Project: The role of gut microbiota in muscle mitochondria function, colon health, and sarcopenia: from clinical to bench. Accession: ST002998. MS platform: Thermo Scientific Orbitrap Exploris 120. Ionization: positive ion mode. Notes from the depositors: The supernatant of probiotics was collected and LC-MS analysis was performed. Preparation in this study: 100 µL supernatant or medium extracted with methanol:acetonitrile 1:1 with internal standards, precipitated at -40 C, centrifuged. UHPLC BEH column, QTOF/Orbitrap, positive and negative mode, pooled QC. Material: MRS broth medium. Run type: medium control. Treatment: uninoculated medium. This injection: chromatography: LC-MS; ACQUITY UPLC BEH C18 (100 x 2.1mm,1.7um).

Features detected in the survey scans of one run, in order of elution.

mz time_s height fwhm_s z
146.1 54 3.2e6 7 -
822.0 54 2.9e6 3 -
209.1 54 2.5e6 4 -
717.4 54 2.3e6 10 -
359.7 54 2.1e6 6 -
77.5 54 1.6e6 7 -
886.2 54 1.3e6 9 -
758.0 54 1.1e6 3 -
606.4 54 4.2e6 11 -
86.7 54 4.0e6 9 -
607.7 54 3.0e6 9 -
70.1 54 1.9e6 11 -
86.8 54 1.5e6 9 -
593.1 54 1.2e6 5 -
607.1 55 5.7e6 12 -
259.1 55 3.7e6 5 -
358.2 55 3.3e6 5 -
466.3 55 3.3e6 7 -
888.1 55 2.9e6 9 -
622.4 55 2.2e6 9 -
591.7 55 2.1e6 12 -
340.2 55 2.0e6 5 -
290.2 55 1.3e6 5 -
625.1 55 1.3e6 11 -
922.6 56 4.5e6 21 -
267.1 56 4.0e6 7 -
808.5 56 3.4e6 6 -
489.2 56 3.0e6 4 -
801.4 56 2.1e6 7 -
888.6 56 1.9e6 4 -
598.1 56 1.7e6 6 -
900.6 56 6.4e6 16 -
282.1 56 3.8e6 4 -
228.1 56 2.9e6 4 -
851.5 56 2.8e6 7 1
649.4 56 2.4e6 11 -
605.4 56 2.1e6 6 -
624.7 56 1.8e6 14 -
909.1 56 1.2e6 5 -
621.7 57 4.7e6 23 -
923.1 57 4.3e6 9 1
923.6 57 4.2e6 30 1
936.1 57 4.1e6 5 -
82.3 57 2.3e6 5 -
211.1 57 7.0e6 7 -
621.1 57 4.6e6 8 -
606.7 57 3.8e6 16 -
768.5 57 3.2e6 5 -
945.6 57 2.6e6 10 -
807.5 57 2.1e6 7 -
91.7 57 1.7e6 5 -
71.7 57 1.5e6 9 -
639.4 57 1.2e6 5 -
126.1 57 8.5e5 3 -
413.2 58 5.9e6 9 -
371.2 58 5.8e6 7 -
622.1 58 3.6e6 9 -
644.4 59 4.2e6 7 -
635.7 59 2.4e6 3 -
120.1 59 1.6e6 5 -
118.1 59 1.3e6 21 -
626.4 59 1.2e6 23 -
157.1 59 1.1e6 6 -
745.4 59 6.6e6 6 1
945.1 59 1.9e6 7 -
223.1 59 1.5e6 5 -
151.1 60 6.1e6 3 -
829.4 60 5.6e6 8 1
991.6 60 4.4e6 3 -
553.3 60 4.2e6 5 -
850.5 60 3.8e6 3 -
761.4 60 2.7e6 6 1
845.4 60 1.9e6 8 -
890.5 60 1.7e6 4 -
214.1 60 1.2e6 5 -
82.3 61 1.3e6 9 -
856.5 61 4.2e6 5 -
257.1 61 3.7e6 6 -
629.7 61 3.5e6 11 -
110.1 61 1.5e6 5 -
654.4 61 9.8e5 6 -
732.5 61 8.6e5 6 -
873.5 62 5.0e6 9 -
193.2 62 1.9e6 6 -
1023.1 62 1.1e6 3 -
573.7 62 1.0e6 11 -
631.8 63 3.8e6 11 -
789.4 63 3.5e6 7 1
936.1 63 2.8e6 9 -
946.1 63 2.4e6 4 -
909.6 63 2.0e6 23 -
813.5 63 8.7e5 11 -
87.2 63 8.2e5 7 -
892.1 63 2.9e6 5 -
889.4 63 1.3e6 11 -
833.5 63 1.3e6 11 -
639.4 63 8.4e5 5 -
392.7 64 7.5e6 11 -
874.5 64 2.1e6 10 -
951.1 64 9.7e5 7 -
108.1 64 7.0e5 13 -
434.8 65 7.2e6 10 -
856.6 65 4.4e6 6 -
646.4 65 4.1e6 15 -
659.4 65 4.1e6 7 -
393.2 65 3.7e6 8 -
636.1 65 3.7e6 21 1
247.1 65 3.6e6 7 -
435.3 65 3.1e6 7 -
675.8 65 2.6e6 3 -
612.7 65 2.0e6 17 -
852.0 65 1.8e6 14 -
625.7 65 1.8e6 4 -
777.0 65 1.4e6 10 -
593.1 65 1.1e6 5 -
608.4 65 9.4e5 11 -
84.0 65 7.1e5 5 -
636.4 65 4.6e6 24 -
636.8 65 3.4e6 23 -
798.5 65 1.9e6 19 -
626.7 65 1.3e6 13 -
588.7 65 1.2e6 11 -
313.2 65 1.2e6 3 -
782.5 65 1.1e6 7 -
613.1 65 9.3e5 17 -
644.8 66 4.1e6 9 -
659.1 66 2.9e6 9 -
980.1 66 1.5e6 17 -
910.6 66 1.2e6 6 -
930.1 66 9.1e5 5 -
805.0 66 8.1e5 3 -
564.4 66 5.4e5 15 -
152.1 67 5.6e6 4 -
635.7 67 3.7e6 7 -
466.8 67 2.7e6 6 -
612.4 67 2.0e6 22 -
592.4 67 1.8e6 3 -
808.0 67 1.6e6 7 -
655.1 67 1.6e6 15 -
73.3 67 1.3e6 19 -
655.8 67 1.2e6 8 -
908.6 67 1.2e6 7 -
887.1 67 9.4e5 5 -
258.1 67 8.2e5 8 -
90.1 67 6.7e5 13 -
916.1 67 7.7e6 8 -
621.4 67 3.6e6 26 -
945.6 67 3.4e6 14 1
887.6 67 3.2e6 11 -
914.1 67 3.2e6 7 -
866.1 67 2.8e6 15 -
935.6 67 2.7e6 11 -
946.1 67 2.5e6 5 -
896.5 67 2.4e6 8 -
229.1 67 2.3e6 5 -
673.8 67 2.2e6 7 -
931.6 67 2.2e6 7 -
966.6 67 2.0e6 12 -
627.4 67 2.0e6 16 -
71.7 67 1.6e6 16 -
968.6 67 1.5e6 8 -
929.6 67 1.5e6 11 -
424.8 67 1.4e6 5 -
597.7 67 1.4e6 13 -
603.1 67 1.3e6 14 -
896.1 67 1.3e6 14 -
99.2 67 1.2e6 4 -
952.1 67 1.0e6 5 -
694.4 67 1.0e6 9 -
106.6 67 9.6e5 18 -
479.8 67 9.6e5 5 -
941.5 67 8.7e5 10 -
589.0 67 8.5e5 10 -
952.6 67 8.5e5 11 -
908.1 67 7.9e5 11 -
639.8 67 7.6e5 16 -
126.0 67 7.1e5 8 -
907.1 67 6.8e5 4 -
195.1 68 2.0e6 5 -
821.5 68 1.7e6 6 -
972.6 68 1.2e6 14 -
918.1 68 1.0e6 15 -
925.1 68 6.7e5 13 -
179.2 69 2.0e6 11 -
641.1 69 1.4e6 7 -
119.1 69 1.1e6 4 -
932.1 69 1.1e6 19 -
583.4 69 7.8e5 7 -
802.0 69 5.6e5 6 -
165.1 69 3.3e6 3 -
414.8 69 3.3e6 10 -
479.3 69 2.1e6 6 -
755.0 69 1.0e6 9 -
260.1 69 9.9e5 5 -
995.2 69 9.4e5 13 -
254.1 69 7.5e5 7 -
209.1 69 6.6e5 7 -
456.8 70 2.9e6 10 -
627.1 70 1.9e6 20 -
415.3 70 1.4e6 7 -
